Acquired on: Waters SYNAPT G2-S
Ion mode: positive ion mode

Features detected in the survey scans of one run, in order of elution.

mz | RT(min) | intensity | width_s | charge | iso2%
212.102 | 7.86 | 8.9e2 | 5 | - | -
190.107 | 7.86 | 8.2e2 | 7 | - | -
306.153 | 7.86 | 7.9e2 | 7 | - | -
305.076 | 7.86 | 6.8e2 | 7 | - | -
265.084 | 7.86 | 6.2e2 | 9 | - | -
455.246 | 7.86 | 4.6e2 | 8 | - | -
810.365 | 7.86 | 4.1e2 | 7 | - | -
177.123 | 7.86 | 3.9e2 | 27 | - | -
431.249 | 7.86 | 3.7e2 | 13 | - | -
340.062 | 7.88 | 8.5e2 | 5 | - | -
687.197 | 7.88 | 7.2e2 | 47 | - | -
227.106 | 7.88 | 6.7e2 | 16 | - | -
231.067 | 7.88 | 5.3e2 | 9 | - | -
202.089 | 7.88 | 5.0e2 | 10 | - | -
261.144 | 7.90 | 1.7e3 | 6 | - | -
283.041 | 7.90 | 1.5e3 | 6 | - | -
356.180 | 7.90 | 1.3e3 | 6 | - | -
610.181 | 7.90 | 1.1e3 | 270 | - | -
204.097 | 7.90 | 9.0e2 | 6 | - | -
568.269 | 7.90 | 8.5e2 | 11 | - | -
312.154 | 7.90 | 7.4e2 | 15 | - | -
215.138 | 7.90 | 4.9e2 | 7 | - | -
136.039 | 7.90 | 3.6e2 | 6 | - | -
260.110 | 7.90 | 3.4e2 | 6 | - | -
833.239 | 7.91 | 1.5e3 | 22 | - | -
449.117 | 7.91 | 1.3e3 | 5 | - | -
232.128 | 7.91 | 4.7e2 | 7 | - | -
440.213 | 7.93 | 5.2e2 | 32 | - | -
260.147 | 7.93 | 5.1e2 | 5 | - | -
313.077 | 7.93 | 4.8e2 | 9 | - | -
271.137 | 7.93 | 4.2e2 | 9 | - | -
408.178 | 7.95 | 8.1e2 | 8 | - | -
315.124 | 7.95 | 5.1e2 | 8 | - | -
228.026 | 7.95 | 3.5e2 | 9 | - | -
413.237 | 7.96 | 1.6e3 | 8 | 1 | -
170.081 | 7.96 | 7.8e2 | 8 | - | -
511.247 | 7.96 | 7.2e2 | 15 | - | -
142.049 | 7.96 | 5.6e2 | 8 | - | -
312.104 | 7.96 | 5.4e2 | 7 | - | -
254.041 | 7.96 | 3.8e2 | 5 | - | -
